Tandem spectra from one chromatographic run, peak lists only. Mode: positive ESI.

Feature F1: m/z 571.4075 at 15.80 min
105.0683 : 0.047
309.2150 : 0.047
339.2708 : 0.045
357.2775 : 1.000
358.2848 : 0.251
359.2831 : 0.055
375.2874 : 0.054
440.3084 : 0.043
571.4067 : 0.179

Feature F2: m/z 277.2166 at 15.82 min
91.0458 : 0.563
96.9879 : 0.704
103.0500 : 0.690
109.1039 : 0.718
110.0589 : 0.620
115.0519 : 1.000
121.0251 : 0.408
129.9827 : 0.141
160.0799 : 0.479
162.1115 : 0.535
174.0601 : 0.324
237.0216 : 0.521
260.0115 : 0.591
262.1082 : 0.690
275.2114 : 0.408

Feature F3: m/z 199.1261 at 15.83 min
91.0504 : 0.681
96.0537 : 0.192
98.0596 : 0.138
102.0490 : 0.163
103.0559 : 0.348
104.0426 : 0.207
105.0681 : 0.257
107.0655 : 0.261
108.0600 : 0.134
115.0493 : 0.478
116.0389 : 0.123
117.0630 : 0.188
121.0729 : 1.000
124.0403 : 0.181
125.0435 : 0.116
126.0420 : 0.192
128.0631 : 0.431
129.0646 : 0.424
130.0622 : 0.145
139.0858 : 0.185
143.0705 : 0.141
199.1222 : 0.120

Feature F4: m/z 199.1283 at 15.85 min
91.0490 : 0.654
93.0402 : 0.274
93.9347 : 0.066
94.0559 : 0.208
98.0678 : 0.124
102.0398 : 0.089
103.0485 : 0.248
105.0566 : 0.187
106.0575 : 0.225
107.0648 : 0.291
115.0546 : 0.576
116.0553 : 0.115
117.0533 : 0.107
121.0740 : 0.274
122.0758 : 0.245
128.0578 : 1.000
129.0583 : 0.233
130.0646 : 0.124
139.0914 : 0.133
143.0750 : 0.112
155.0563 : 0.095
183.0979 : 0.072

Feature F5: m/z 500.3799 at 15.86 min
99.0756 : 0.249
115.0730 : 0.223
117.0868 : 0.807
291.2245 : 0.431
292.2169 : 0.284
295.1461 : 0.457
303.2407 : 0.294
307.1942 : 0.218
309.2289 : 0.558
324.0432 : 0.244
343.1526 : 0.228
349.2766 : 0.218
354.1756 : 0.264
382.1651 : 0.355
423.3192 : 0.274
445.1597 : 0.223
455.3403 : 0.228
464.2733 : 0.376
483.3550 : 1.000
498.1033 : 0.223
498.2252 : 0.233
498.3308 : 0.934

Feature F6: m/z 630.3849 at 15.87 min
101.0582 : 0.051
109.0293 : 0.059
325.2254 : 0.074
348.1967 : 0.141
349.1931 : 0.068
355.2616 : 0.710
356.2691 : 0.120
373.2719 : 1.000
374.2709 : 0.223
405.1606 : 0.045
441.9684 : 0.043
577.3318 : 0.146
579.3326 : 0.048
613.3408 : 0.044
628.2728 : 0.058

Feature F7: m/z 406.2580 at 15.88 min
105.0669 : 0.046
106.0524 : 0.033
132.0812 : 0.047
144.0877 : 0.033
263.0850 : 0.208
264.0803 : 0.036
270.1514 : 0.072
275.8889 : 0.035
281.0940 : 0.046
291.0677 : 0.053
309.0937 : 0.216
310.2365 : 0.205
311.2369 : 0.061
353.2501 : 0.117
362.1479 : 0.124
369.2808 : 0.037
371.2493 : 0.084
388.1344 : 0.067
388.2529 : 0.041
390.1200 : 0.040
404.2309 : 0.057
406.2535 : 1.000

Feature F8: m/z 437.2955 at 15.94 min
109.0641 : 0.167
111.0428 : 0.184
248.0973 : 0.127
252.1030 : 0.144
271.1574 : 0.130
282.0660 : 0.174
285.2394 : 0.137
292.1971 : 0.144
300.1847 : 0.214
305.0711 : 0.144
323.1949 : 0.247
338.2594 : 0.137
352.2757 : 0.137
353.2545 : 0.130
356.1350 : 0.157
367.2816 : 0.174
385.2704 : 0.161
387.1873 : 0.127
390.3707 : 0.141
393.1428 : 0.154
417.2440 : 0.141
437.2910 : 1.000

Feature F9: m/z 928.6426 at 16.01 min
100.0785 : 0.054
109.1032 : 0.053
269.2335 : 0.065
330.1250 : 0.072
338.2687 : 0.123
339.2945 : 0.120
341.2307 : 0.071
356.2815 : 0.516
357.2802 : 1.000
358.2836 : 0.187
359.2900 : 0.065
374.3009 : 0.751
374.7283 : 0.061
375.1713 : 0.063
375.2927 : 0.492
376.1241 : 0.255
376.2928 : 0.316
377.1298 : 0.260
377.3288 : 0.078
378.1238 : 0.057
388.2964 : 0.063
557.3472 : 0.080

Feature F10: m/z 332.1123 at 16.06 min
92.0513 : 0.567
93.0616 : 0.473
95.0814 : 0.662
102.0880 : 0.473
104.0478 : 0.676
107.0359 : 0.567
107.0755 : 0.649
109.0993 : 0.581
132.0422 : 0.567
133.0934 : 0.662
144.0450 : 0.581
185.0675 : 0.635
258.1576 : 0.702
266.2021 : 0.676
281.2214 : 0.757
284.1602 : 1.000
287.0784 : 0.594
287.1570 : 0.473
302.1607 : 0.622
311.2874 : 0.797
314.0399 : 0.500
330.1905 : 0.919

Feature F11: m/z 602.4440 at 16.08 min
109.0973 : 0.316
285.2326 : 0.225
286.0934 : 0.356
296.1384 : 0.217
310.1648 : 0.353
331.1923 : 0.201
357.2659 : 0.348
358.3031 : 0.254
369.3136 : 0.844
387.3158 : 0.922
388.3141 : 0.229
402.3241 : 0.234
403.3332 : 0.217
415.2584 : 0.344
420.3192 : 0.201
461.2122 : 0.258
564.3750 : 0.197
567.4144 : 1.000
568.4204 : 0.504
585.4111 : 0.521
600.2204 : 0.271
602.4429 : 0.631

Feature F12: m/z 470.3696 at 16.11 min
95.0811 : 0.051
100.0638 : 0.050
109.0713 : 0.081
111.1135 : 0.057
115.0518 : 0.050
133.0921 : 0.049
254.1699 : 0.055
262.1057 : 0.049
263.1054 : 0.054
277.2241 : 0.062
283.1826 : 0.259
339.1487 : 0.055
368.1720 : 0.054
381.1763 : 0.053
397.3010 : 0.068
435.3337 : 1.000
436.3378 : 0.148
437.3183 : 0.065
451.3309 : 0.049
453.3531 : 0.081
454.3462 : 0.110
468.2331 : 0.059

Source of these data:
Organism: Bacillus
Instrument: micrOTOF-Q II
Study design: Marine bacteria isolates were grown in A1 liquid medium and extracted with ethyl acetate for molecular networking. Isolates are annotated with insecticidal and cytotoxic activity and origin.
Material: bacterial culture extract
Insecticidal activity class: C
Setting: marine, Antarctica
Extract: ethyl acetate
Method: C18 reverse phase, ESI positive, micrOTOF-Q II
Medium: A1 liquid medium
Title: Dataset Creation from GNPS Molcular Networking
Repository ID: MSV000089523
